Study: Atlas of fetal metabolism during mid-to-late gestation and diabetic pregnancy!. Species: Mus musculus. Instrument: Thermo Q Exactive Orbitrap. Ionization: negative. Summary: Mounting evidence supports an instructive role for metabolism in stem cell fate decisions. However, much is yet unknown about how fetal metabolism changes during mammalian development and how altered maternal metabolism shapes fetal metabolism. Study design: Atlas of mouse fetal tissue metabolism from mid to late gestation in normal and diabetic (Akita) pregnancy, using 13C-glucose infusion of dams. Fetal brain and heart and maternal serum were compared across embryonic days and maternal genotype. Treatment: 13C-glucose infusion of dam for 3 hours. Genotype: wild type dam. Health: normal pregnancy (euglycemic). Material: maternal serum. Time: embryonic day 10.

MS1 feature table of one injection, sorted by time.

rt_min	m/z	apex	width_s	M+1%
5.49	163.053	3.6e4	22	-
5.49	206.065	3.5e4	28	-
5.49	641.170	3.4e4	81	51
5.49	153.091	2.7e4	56	-
5.49	370.094	2.6e4	12	-
5.49	155.045	2.5e4	47	-
5.49	362.076	2.3e4	13	-
5.49	239.016	2.1e4	34	-
5.49	157.024	1.9e4	19	-
5.54	199.005	4.2e5	31	5
5.54	383.045	3.5e5	19	24
5.54	265.009	8.0e4	37	-
5.54	363.073	7.3e4	22	-
5.54	127.075	6.5e4	34	-
5.54	504.055	6.2e4	31	-
5.54	369.059	5.6e4	25	-
5.54	191.088	5.5e4	16	-
5.54	199.059	5.4e4	34	-
5.54	116.103	5.3e4	28	-
5.54	197.038	5.1e4	34	-
5.54	163.036	4.7e4	31	-
5.54	116.085	4.6e4	28	-
5.54	451.091	3.3e4	19	-
5.54	254.994	3.0e4	34	-
5.54	293.587	2.8e4	100	-
5.54	447.136	2.7e4	13	-
5.54	129.057	2.0e4	34	-
5.54	229.107	2.0e4	41	-
5.54	213.184	1.7e4	40	-
5.59	221.018	4.1e5	40	-
5.59	85.028	1.7e5	40	-
5.59	194.029	1.4e5	34	19
5.59	187.096	1.1e5	37	-
5.59	116.056	7.6e4	25	-
5.59	146.081	6.7e4	34	-
5.59	373.100	6.3e4	25	-
5.59	105.934	4.7e4	100	-
5.59	509.050	3.9e4	19	-
5.59	353.039	3.2e4	12	-
5.59	116.073	3.2e4	25	-
